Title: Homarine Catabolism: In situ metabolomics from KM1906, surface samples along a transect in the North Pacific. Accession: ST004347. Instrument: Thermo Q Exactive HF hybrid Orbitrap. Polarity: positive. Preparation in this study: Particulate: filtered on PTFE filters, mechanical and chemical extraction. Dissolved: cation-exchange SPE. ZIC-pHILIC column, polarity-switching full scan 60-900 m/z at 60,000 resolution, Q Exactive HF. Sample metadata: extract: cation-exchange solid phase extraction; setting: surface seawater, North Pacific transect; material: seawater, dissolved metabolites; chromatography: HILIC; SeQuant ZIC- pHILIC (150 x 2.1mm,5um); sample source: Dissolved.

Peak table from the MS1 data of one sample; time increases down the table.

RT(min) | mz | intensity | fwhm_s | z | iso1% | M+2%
4.93 | 93.041 | 5.6e4 | 133 | - | - | -
4.93 | 371.327 | 1.8e4 | 29 | - | - | -
4.93 | 186.113 | 1.7e4 | 24 | - | - | -
4.95 | 100.040 | 2.9e4 | 29 | - | - | -
4.95 | 190.069 | 2.7e4 | 16 | - | - | -
4.95 | 166.061 | 1.8e4 | 6 | - | - | -
4.96 | 101.062 | 4.0e4 | 7 | - | - | -
4.96 | 242.045 | 2.6e4 | 34 | - | - | -
4.96 | 113.079 | 1.7e4 | 10 | - | - | -
4.96 | 330.264 | 1.7e4 | 6 | - | - | -
4.98 | 168.066 | 8.7e4 | 53 | - | - | -
4.98 | 148.039 | 1.9e4 | 18 | - | - | -
5.00 | 166.086 | 2.1e4 | 43 | - | - | -
5.00 | 179.045 | 1.8e4 | 7 | - | - | -
5.00 | 273.254 | 1.8e4 | 21 | - | - | -
5.00 | 97.065 | 1.7e4 | 10 | - | - | -
5.00 | 217.069 | 1.7e4 | 8 | - | - | -
5.01 | 207.018 | 4.6e4 | 53 | - | - | -
5.01 | 237.100 | 4.4e4 | 52 | - | - | -
5.01 | 312.229 | 3.1e4 | 23 | - | - | -
5.01 | 211.108 | 2.9e4 | 45 | - | - | -
5.01 | 196.957 | 1.9e4 | 23 | - | - | -
5.03 | 141.139 | 9.2e4 | 173 | - | - | -
5.03 | 521.359 | 3.8e4 | 22 | - | - | -
5.03 | 218.081 | 2.6e4 | 32 | - | - | -
5.03 | 208.170 | 2.0e4 | 21 | - | - | -
5.03 | 358.234 | 2.0e4 | 34 | - | - | -
5.04 | 354.051 | 5.4e4 | 73 | - | - | -
5.04 | 192.945 | 4.5e4 | 28 | - | - | -
5.04 | 251.223 | 2.0e4 | 14 | - | - | -
5.04 | 187.108 | 2.0e4 | 19 | - | - | -
5.04 | 194.959 | 2.0e4 | 16 | - | - | -
5.04 | 273.976 | 1.9e4 | 18 | - | - | -
5.04 | 230.065 | 1.7e4 | 6 | - | - | -
5.04 | 73.066 | 1.6e4 | 6 | - | - | -
5.06 | 116.053 | 2.5e4 | 33 | - | - | -
5.06 | 161.092 | 1.7e4 | 8 | - | - | -
5.07 | 136.051 | 8.7e4 | 5 | - | - | -
5.07 | 277.922 | 3.4e4 | 18 | - | - | -
5.07 | 234.040 | 2.2e4 | 15 | - | - | -
5.07 | 195.077 | 1.7e4 | 20 | - | - | -
5.09 | 187.050 | 9.8e4 | 39 | 1 | 19 | -
5.09 | 154.119 | 2.4e4 | 18 | - | - | -
5.10 | 114.067 | 1.3e5 | 29 | - | - | -
5.10 | 520.356 | 8.9e4 | 20 | - | - | -
5.10 | 190.061 | 4.0e4 | 36 | - | - | -
5.10 | 300.998 | 3.0e4 | 18 | - | - | -
5.10 | 427.109 | 2.3e4 | 22 | - | - | -
5.10 | 218.045 | 2.2e4 | 45 | - | - | -
5.10 | 128.107 | 2.0e4 | 18 | - | - | -
5.10 | 235.080 | 1.7e4 | 10 | - | - | -
5.10 | 306.181 | 1.7e4 | 15 | - | - | -
5.12 | 148.994 | 3.4e4 | 21 | - | - | -
5.12 | 235.085 | 2.1e4 | 11 | - | - | -
5.13 | 151.050 | 2.2e4 | 41 | - | - | -
5.13 | 438.379 | 1.8e4 | 18 | - | - | -
5.15 | 216.020 | 2.9e4 | 18 | - | - | -
5.17 | 131.043 | 3.2e4 | 18 | - | - | -
5.17 | 117.066 | 2.5e4 | 39 | - | - | -
5.17 | 117.111 | 2.1e4 | 74 | - | - | -
5.17 | 157.170 | 1.9e4 | 31 | - | - | -
5.17 | 155.107 | 1.8e4 | 8 | - | - | -
5.17 | 218.064 | 1.7e4 | 19 | - | - | -
5.18 | 132.066 | 2.2e4 | 11 | - | - | -
5.18 | 314.147 | 2.1e4 | 23 | - | - | -
5.18 | 156.991 | 1.9e4 | 10 | - | - | -
5.20 | 404.033 | 3.1e4 | 34 | - | - | -
5.21 | 140.046 | 2.3e4 | 20 | - | - | -
5.21 | 161.071 | 2.1e4 | 13 | - | - | -
5.21 | 218.212 | 1.9e4 | 16 | - | - | -
5.21 | 362.900 | 1.8e4 | 18 | - | - | -
5.21 | 340.349 | 1.8e4 | 26 | - | - | -
5.21 | 149.117 | 1.7e4 | 11 | - | - | -
5.23 | 180.040 | 2.6e4 | 14 | - | - | -
5.23 | 360.181 | 2.6e4 | 34 | - | - | -
5.23 | 89.060 | 1.8e4 | 12 | - | - | -
5.24 | 182.118 | 2.2e4 | 41 | - | - | -
5.27 | 155.045 | 3.9e4 | 32 | - | - | -
5.29 | 173.071 | 2.9e4 | 26 | - | - | -
5.30 | 190.069 | 2.7e4 | 6 | - | - | -
5.30 | 238.061 | 2.4e4 | 8 | - | - | -
5.30 | 82.066 | 2.1e4 | 45 | - | - | -
5.32 | 96.056 | 7.8e4 | 12 | - | - | -
5.32 | 120.056 | 6.9e4 | 8 | - | - | -
5.32 | 86.097 | 5.0e4 | 15 | - | - | -
5.32 | 216.096 | 4.8e4 | 6 | - | - | -
5.32 | 111.067 | 3.9e4 | 24 | - | - | -
5.32 | 232.061 | 2.7e4 | 40 | - | - | -
5.32 | 193.134 | 2.6e4 | 71 | - | - | -
5.32 | 181.015 | 2.3e4 | 18 | - | - | -
5.32 | 251.985 | 1.9e4 | 21 | - | - | -
5.32 | 213.094 | 1.7e4 | 6 | - | - | -
5.33 | 85.051 | 6.2e4 | 12 | - | - | -
5.33 | 98.090 | 6.1e4 | 6 | - | - | -
5.33 | 123.056 | 5.9e4 | 5 | - | - | -
5.33 | 69.045 | 5.3e4 | 11 | - | - | -
5.33 | 106.066 | 4.4e4 | 11 | - | - | -
5.33 | 97.051 | 4.1e4 | 14 | - | - | -
5.33 | 144.066 | 2.6e4 | 16 | - | - | -
5.33 | 391.961 | 2.3e4 | 20 | - | - | -
5.33 | 159.031 | 2.3e4 | 15 | - | - | -
5.35 | 324.077 | 1.3e5 | 44 | - | - | -
5.35 | 226.160 | 5.0e4 | 32 | - | - | -
5.35 | 226.053 | 4.4e4 | 20 | - | - | -
5.35 | 84.056 | 4.2e4 | 19 | - | - | -
5.35 | 324.217 | 3.6e4 | 11 | - | - | -
5.35 | 314.147 | 2.6e4 | 11 | - | - | -
5.35 | 128.144 | 2.2e4 | 5 | - | - | -
5.36 | 369.135 | 8.3e4 | 23 | - | - | -
5.36 | 144.081 | 4.5e4 | 34 | - | - | -
5.36 | 107.061 | 4.4e4 | 30 | - | - | -
5.36 | 708.512 | 4.3e4 | 50 | - | - | -
5.36 | 206.045 | 3.9e4 | 26 | - | - | -
5.36 | 172.153 | 3.4e4 | 18 | - | - | -
5.36 | 137.048 | 2.8e4 | 8 | - | - | -
5.36 | 199.049 | 2.8e4 | 29 | - | - | -
5.36 | 182.105 | 2.3e4 | 13 | - | - | -
5.36 | 343.154 | 2.2e4 | 9 | - | - | -
5.36 | 145.062 | 2.1e4 | 5 | - | - | -
5.36 | 178.123 | 1.8e4 | 9 | - | - | -
5.36 | 126.128 | 1.7e4 | 20 | - | - | -
5.38 | 290.269 | 5.8e4 | 24 | - | - | -
5.38 | 141.510 | 4.4e4 | 9 | - | - | -
5.38 | 160.097 | 2.6e4 | 51 | - | - | -
5.38 | 120.081 | 2.4e4 | 14 | - | - | -
5.38 | 108.081 | 2.4e4 | 99 | - | - | -
5.38 | 198.185 | 2.2e4 | 7 | - | - | -
5.38 | 167.107 | 2.0e4 | 31 | - | - | -
5.39 | 134.090 | 7.0e4 | 13 | - | - | -
5.39 | 180.096 | 5.1e4 | 20 | - | - | -
5.39 | 319.055 | 4.6e4 | 35 | - | - | -
5.39 | 148.112 | 4.2e4 | 22 | - | - | -
5.39 | 105.045 | 4.2e4 | 19 | - | - | -
5.39 | 140.143 | 2.7e4 | 11 | - | - | -
5.39 | 493.328 | 1.9e4 | 7 | - | - | -
5.39 | 135.056 | 1.9e4 | 11 | - | - | -
5.41 | 206.140 | 3.2e4 | 18 | - | - | -
5.41 | 250.051 | 3.1e4 | 9 | - | - | -
5.41 | 113.079 | 2.6e4 | 5 | - | - | -
5.41 | 108.045 | 2.1e4 | 7 | - | - | -
5.42 | 94.066 | 1.1e5 | 32 | - | - | -
5.42 | 126.066 | 3.3e4 | 24 | - | - | -
5.42 | 339.088 | 2.5e4 | 18 | - | - | -
5.44 | 110.072 | 3.7e4 | 21 | - | - | -
5.44 | 149.060 | 3.1e4 | 20 | - | - | -
5.44 | 191.081 | 2.6e4 | 6 | - | - | -
5.45 | 357.099 | 2.9e4 | 42 | - | - | -
5.47 | 137.054 | 4.5e4 | 27 | - | - | -
5.47 | 193.061 | 3.5e4 | 16 | - | - | -
5.48 | 244.264 | 2.8e4 | 6 | - | - | -
5.48 | 332.186 | 2.5e4 | 12 | - | - | -
5.48 | 243.207 | 2.3e4 | 26 | - | - | -
5.50 | 134.090 | 7.6e4 | 23 | - | - | -
5.50 | 436.343 | 5.3e4 | 48 | - | - | -
5.50 | 260.151 | 4.3e4 | 20 | - | - | -
5.50 | 133.084 | 4.1e4 | 30 | - | - | -
5.50 | 329.280 | 3.3e4 | 6 | - | - | -
5.50 | 313.176 | 3.3e4 | 12 | - | - | -
5.50 | 91.051 | 2.3e4 | 26 | - | - | -
5.51 | 424.264 | 5.2e4 | 37 | - | - | -
5.53 | 119.061 | 8.8e4 | 37 | - | - | -
5.53 | 182.109 | 5.0e4 | 25 | - | - | -
5.53 | 112.087 | 3.6e4 | 25 | - | - | -
5.53 | 255.111 | 3.1e4 | 59 | - | - | -
5.53 | 391.961 | 3.1e4 | 11 | - | - | -
5.54 | 67.042 | 4.1e4 | 50 | - | - | -
5.54 | 248.164 | 3.3e4 | 46 | - | - | -
5.54 | 140.045 | 2.7e4 | 21 | - | - | -
5.54 | 101.080 | 1.7e4 | 6 | - | - | -
5.56 | 163.075 | 5.6e4 | 28 | - | - | -
5.56 | 105.045 | 3.7e4 | 12 | - | - | -
5.56 | 384.359 | 3.3e4 | 13 | - | - | -
5.56 | 71.069 | 2.3e4 | 14 | - | - | -
5.57 | 147.084 | 5.4e4 | 42 | - | - | -
5.57 | 186.185 | 2.7e4 | 4 | - | - | -
5.57 | 213.160 | 2.6e4 | 10 | - | - | -
5.59 | 136.103 | 3.8e4 | 16 | - | - | -
5.59 | 474.894 | 3.1e4 | 22 | - | - | -
5.59 | 136.100 | 2.8e4 | 11 | - | - | -
5.61 | 172.153 | 3.8e4 | 22 | - | - | -
5.61 | 109.102 | 2.7e4 | 5 | - | - | -
5.61 | 475.298 | 2.4e4 | 18 | - | - | -
5.61 | 210.112 | 2.1e4 | 6 | - | - | -
5.62 | 200.133 | 8.5e4 | 16 | - | - | -
5.62 | 251.991 | 6.3e4 | 168 | - | - | -
5.62 | 122.097 | 4.6e4 | 12 | - | - | -
5.62 | 151.091 | 4.6e4 | 33 | - | - | -
5.62 | 98.985 | 3.7e4 | 84 | - | - | -
5.62 | 198.128 | 3.7e4 | 10 | - | - | -
5.62 | 182.081 | 3.1e4 | 7 | - | - | -
5.62 | 202.180 | 2.8e4 | 25 | - | - | -
5.62 | 357.099 | 2.3e4 | 7 | - | - | -
5.62 | 91.051 | 2.3e4 | 5 | - | - | -
5.62 | 159.030 | 2.1e4 | 9 | - | - | -
5.64 | 156.029 | 5.6e4 | 33 | - | - | -
5.65 | 88.113 | 7.5e4 | 52 | - | - | -
5.65 | 198.055 | 5.2e4 | 40 | - | - | -
5.65 | 105.045 | 4.6e4 | 8 | - | - | -
5.65 | 84.058 | 3.8e4 | 13 | - | - | -
5.65 | 278.903 | 3.4e4 | 15 | - | - | -
5.65 | 388.212 | 3.1e4 | 25 | - | - | -
5.65 | 243.055 | 3.0e4 | 29 | - | - | -
5.65 | 144.066 | 2.5e4 | 14 | - | - | -
5.65 | 314.148 | 2.3e4 | 12 | - | - | -
5.67 | 62.982 | 8.6e4 | 30 | - | - | -
5.67 | 156.150 | 3.7e4 | 60 | - | - | -
5.67 | 178.986 | 3.7e4 | 22 | - | - | -
5.67 | 186.197 | 3.3e4 | 29 | - | - | -
5.67 | 420.332 | 3.2e4 | 52 | - | - | -
5.68 | 140.640 | 6.4e4 | 22 | - | - | -
5.68 | 141.510 | 6.3e4 | 14 | - | - | -
5.68 | 208.128 | 4.4e4 | 70 | - | - | -
5.68 | 223.097 | 4.2e4 | 6 | - | - | -
5.70 | 227.284 | 5.4e4 | 24 | - | - | -
5.70 | 229.072 | 5.0e4 | 23 | - | - | -
5.70 | 191.164 | 2.7e4 | 5 | - | - | -
5.71 | 140.986 | 2.8e4 | 5 | - | - | -
5.71 | 198.186 | 2.6e4 | 9 | - | - | -
5.73 | 78.035 | 4.2e4 | 35 | - | - | -
5.73 | 339.088 | 2.6e4 | 9 | - | - | -
5.74 | 274.274 | 9.2e4 | 96 | - | - | -
5.74 | 91.030 | 7.0e4 | 290 | - | - | -
5.74 | 358.202 | 6.0e4 | 166 | - | - | -
5.74 | 228.232 | 4.7e4 | 17 | - | - | -
5.74 | 96.077 | 4.4e4 | 23 | - | - | -
5.74 | 140.107 | 4.3e4 | 10 | - | - | -
5.74 | 141.198 | 3.3e4 | 23 | - | - | -
5.74 | 99.092 | 3.2e4 | 90 | - | - | -
5.74 | 93.045 | 3.2e4 | 18 | - | - | -
5.74 | 536.166 | 3.1e4 | 25 | - | - | -
5.74 | 332.186 | 2.9e4 | 60 | - | - | -
5.74 | 209.013 | 2.2e4 | 10 | - | - | -
5.75 | 143.081 | 9.1e4 | 33 | - | - | -
5.75 | 80.050 | 8.3e4 | 54 | - | - | -
5.75 | 141.510 | 5.1e4 | 8 | - | - | -
5.75 | 185.165 | 4.6e4 | 23 | - | - | -
5.75 | 215.088 | 4.3e4 | 8 | - | - | -
5.75 | 164.136 | 3.9e4 | 26 | - | - | -
5.75 | 120.081 | 3.3e4 | 48 | - | - | -
5.77 | 199.181 | 4.9e4 | 41 | - | - | -
5.77 | 158.093 | 2.7e4 | 23 | - | - | -
5.79 | 313.997 | 6.7e4 | 8 | - | - | -
5.79 | 343.296 | 6.1e4 | 71 | - | - | -
5.79 | 166.086 | 5.7e4 | 46 | - | - | -
5.79 | 189.114 | 4.8e4 | 98 | - | - | -
5.79 | 227.282 | 4.1e4 | 12 | - | - | -
5.79 | 286.213 | 3.5e4 | 19 | - | - | -
5.79 | 79.042 | 3.0e4 | 7 | - | - | -
5.79 | 394.353 | 2.9e4 | 7 | - | - | -
5.80 | 277.199 | 1.3e5 | 314 | - | - | -
5.80 | 313.144 | 8.9e4 | 206 | - | - | -
5.80 | 384.403 | 4.0e4 | 77 | - | - | -
5.80 | 198.128 | 2.9e4 | 5 | - | - | -
5.80 | 182.109 | 2.7e4 | 10 | - | - | -
5.80 | 478.865 | 2.7e4 | 19 | - | - | -
5.80 | 183.150 | 2.4e4 | 4 | - | - | -
5.82 | 200.071 | 6.7e4 | 11 | - | - | -
5.82 | 102.067 | 5.3e4 | 26 | - | - | -
5.82 | 230.045 | 3.3e4 | 44 | - | - | -
5.82 | 244.264 | 3.1e4 | 18 | - | - | -
5.82 | 357.099 | 3.1e4 | 32 | - | - | -
5.83 | 324.217 | 3.3e4 | 27 | - | - | -
5.83 | 77.039 | 2.7e4 | 36 | - | - | -
5.83 | 84.058 | 1.9e4 | 5 | - | - | -
5.85 | 227.286 | 3.9e4 | 10 | - | - | -
5.85 | 318.028 | 3.6e4 | 18 | - | - | -
5.85 | 316.189 | 2.0e4 | 7 | - | - | -
5.86 | 388.212 | 3.4e4 | 27 | - | - | -
5.86 | 121.072 | 2.9e4 | 16 | - | - | -
5.86 | 360.181 | 2.8e4 | 15 | - | - | -
5.86 | 225.066 | 2.6e4 | 22 | - | - | -
5.86 | 71.069 | 2.3e4 | 75 | - | - | -
5.86 | 137.054 | 1.7e4 | 5 | - | - | -
5.88 | 113.035 | 7.3e4 | 25 | - | - | -
5.88 | 224.071 | 7.2e4 | 49 | - | - | -
5.88 | 398.374 | 3.0e4 | 25 | - | - | -
5.88 | 212.033 | 2.7e4 | 5 | - | - | -
5.89 | 164.054 | 3.7e4 | 50 | - | - | -
5.89 | 178.061 | 2.2e4 | 42 | - | - | -
5.89 | 330.264 | 1.9e4 | 74 | - | - | -
5.89 | 199.049 | 1.8e4 | 12 | - | - | -
5.89 | 160.023 | 1.7e4 | 5 | - | - | -
5.91 | 118.123 | 4.4e4 | 27 | - | - | -
5.91 | 117.103 | 2.5e4 | 11 | - | - | -
5.92 | 680.481 | 2.7e4 | 9 | - | - | -
5.92 | 225.135 | 2.5e4 | 72 | - | - | -
5.92 | 114.067 | 2.3e4 | 18 | - | - | -
5.92 | 183.169 | 2.0e4 | 60 | - | - | -
5.92 | 359.205 | 1.7e4 | 6 | - | - | -
5.94 | 428.276 | 1.9e4 | 61 | - | - | -
5.97 | 128.054 | 8.2e4 | 43 | - | - | -
5.97 | 167.045 | 5.3e4 | 44 | - | - | -
5.98 | 195.027 | 5.6e4 | 29 | - | - | -
5.98 | 189.074 | 4.3e4 | 44 | - | - | -
5.98 | 127.125 | 2.4e4 | 21 | - | - | -
5.98 | 151.097 | 2.3e4 | 69 | - | - | -
6.00 | 126.055 | 1.0e5 | 12 | - | - | -
6.00 | 108.045 | 5.9e4 | 38 | - | - | -
6.00 | 391.961 | 2.3e4 | 21 | - | - | -
6.00 | 230.056 | 2.1e4 | 23 | - | - | -
6.01 | 73.066 | 2.2e4 | 20 | - | - | -
6.03 | 174.055 | 6.1e4 | 6 | - | - | -
6.03 | 146.060 | 2.8e4 | 14 | - | - | -
6.03 | 240.066 | 2.5e4 | 26 | - | - | -
6.03 | 122.060 | 2.1e4 | 6 | - | - | -
6.03 | 240.077 | 1.7e4 | 6 | - | - | -
6.04 | 162.066 | 4.2e4 | 43 | - | - | -
6.04 | 314.147 | 2.0e4 | 77 | - | - | -
6.04 | 358.234 | 1.7e4 | 21 | - | - | -
6.06 | 244.191 | 5.4e4 | 88 | - | - | -
6.06 | 66.035 | 2.2e4 | 71 | - | - | -
6.06 | 170.045 | 1.9e4 | 21 | - | - | -
6.08 | 128.131 | 9.6e4 | 38 | - | - | -
6.08 | 232.061 | 3.2e4 | 18 | - | - | -
6.08 | 195.123 | 2.6e4 | 22 | - | - | -
6.08 | 173.130 | 2.3e4 | 25 | - | - | -
6.08 | 227.284 | 2.1e4 | 6 | - | - | -
6.08 | 306.181 | 1.9e4 | 20 | - | - | -
6.09 | 149.071 | 3.9e4 | 39 | - | - | -
6.11 | 141.984 | 2.2e4 | 75 | - | - | -
6.11 | 60.058 | 1.8e4 | 26 | - | - | -
6.11 | 203.082 | 1.8e4 | 24 | - | - | -
6.12 | 316.189 | 2.1e4 | 17 | - | - | -
6.14 | 243.207 | 2.4e4 | 49 | - | - | -
6.14 | 339.088 | 2.1e4 | 16 | - | - | -
6.14 | 399.395 | 1.8e4 | 10 | - | - | -
6.14 | 170.118 | 1.7e4 | 11 | - | - | -
6.15 | 160.133 | 1.7e4 | 15 | - | - | -
6.17 | 262.238 | 1.6e4 | 33 | - | - | -
6.20 | 212.165 | 1.8e4 | 30 | - | - | -
6.20 | 382.877 | 1.7e4 | 39 | - | - | -
6.20 | 438.380 | 1.7e4 | 29 | - | - | -
6.22 | 164.046 | 6.3e4 | 32 | - | - | -
6.22 | 230.175 | 2.0e4 | 39 | - | - | -
6.23 | 137.046 | 4.2e4 | 6 | - | - | -
6.23 | 191.081 | 2.2e4 | 42 | - | - | -
6.23 | 352.048 | 2.2e4 | 25 | - | - | -
6.23 | 198.185 | 2.2e4 | 74 | - | - | -
6.23 | 214.984 | 1.8e4 | 13 | - | - | -
6.25 | 149.117 | 1.8e4 | 13 | - | - | -
6.25 | 137.054 | 1.8e4 | 27 | - | - | -
6.26 | 100.113 | 1.1e5 | 9 | - | - | -
6.26 | 170.154 | 1.7e4 | 52 | - | - | -
6.28 | 216.095 | 3.8e4 | 43 | - | - | -
6.28 | 237.100 | 2.9e4 | 20 | - | - | -
6.28 | 227.201 | 2.1e4 | 4 | - | - | -
6.29 | 137.046 | 5.3e4 | 5 | - | - | -
6.29 | 240.233 | 1.8e4 | 40 | - | - | -
6.29 | 273.254 | 1.8e4 | 36 | - | - | -
6.29 | 231.040 | 1.7e4 | 18 | - | - | -
6.31 | 125.091 | 5.6e4 | 142 | - | - | -
6.31 | 140.959 | 5.3e4 | 30 | - | - | -
6.31 | 137.107 | 1.9e4 | 48 | - | - | -
6.32 | 287.952 | 4.0e4 | 31 | - | - | -
6.32 | 194.998 | 1.7e4 | 21 | - | - | -
6.34 | 256.166 | 3.2e4 | 84 | - | - | -
6.34 | 117.111 | 2.2e4 | 34 | - | - | -
6.34 | 174.113 | 1.9e4 | 50 | - | - | -
6.36 | 137.046 | 7.7e4 | 7 | - | - | -
6.39 | 68.050 | 1.9e4 | 53 | - | - | -
6.40 | 105.045 | 3.7e4 | 83 | - | - | -
6.40 | 127.059 | 2.0e4 | 16 | - | - | -
6.40 | 218.212 | 1.7e4 | 20 | - | - | -
6.42 | 264.160 | 1.8e4 | 41 | - | - | -
6.43 | 100.113 | 1.1e5 | 18 | - | - | -
6.43 | 183.149 | 2.7e4 | 5 | - | - | -
6.43 | 288.113 | 1.8e4 | 29 | - | - | -
6.46 | 148.112 | 2.4e4 | 33 | - | - | -
6.46 | 197.056 | 2.0e4 | 24 | - | - | -
6.46 | 216.160 | 1.8e4 | 27 | - | - | -
6.48 | 240.142 | 5.6e4 | 85 | - | - | -
6.48 | 356.881 | 1.8e4 | 21 | - | - | -
6.50 | 188.092 | 2.7e4 | 30 | - | - | -
6.53 | 399.395 | 6.2e4 | 7 | - | - | -
6.53 | 315.301 | 4.9e4 | 97 | - | - | -
6.53 | 195.088 | 3.2e4 | 56 | - | - | -
6.53 | 339.088 | 1.8e4 | 22 | - | - | -
6.53 | 302.306 | 1.8e4 | 43 | - | - | -
6.53 | 482.406 | 1.7e4 | 13 | - | - | -
6.54 | 225.033 | 8.9e4 | 26 | - | - | -
6.54 | 208.935 | 2.3e4 | 24 | - | - | -
6.54 | 156.102 | 2.3e4 | 64 | - | - | -
6.54 | 145.054 | 2.0e4 | 32 | - | - | -
6.54 | 227.201 | 1.7e4 | 22 | - | - | -
6.56 | 137.046 | 8.8e4 | 13 | - | - | -
6.56 | 136.039 | 5.6e4 | 40 | - | - | -
6.56 | 145.048 | 4.2e4 | 31 | - | - | -
6.56 | 168.946 | 2.4e4 | 41 | - | - | -
6.56 | 231.077 | 2.0e4 | 49 | - | - | -
6.56 | 148.035 | 1.7e4 | 33 | - | - | -
6.57 | 97.065 | 1.7e4 | 21 | - | - | -
6.59 | 63.064 | 1.7e4 | 25 | - | - | -
6.60 | 148.039 | 3.7e4 | 34 | - | - | -
6.62 | 132.066 | 3.6e4 | 39 | - | - | -
6.62 | 188.032 | 3.4e4 | 39 | - | - | -
6.62 | 199.049 | 2.1e4 | 10 | - | - | -
6.62 | 322.910 | 2.1e4 | 26 | - | - | -
6.62 | 240.919 | 1.6e4 | 20 | - | - | -
6.64 | 211.108 | 7.0e4 | 37 | - | - | -
6.64 | 214.050 | 2.2e4 | 19 | - | - | -
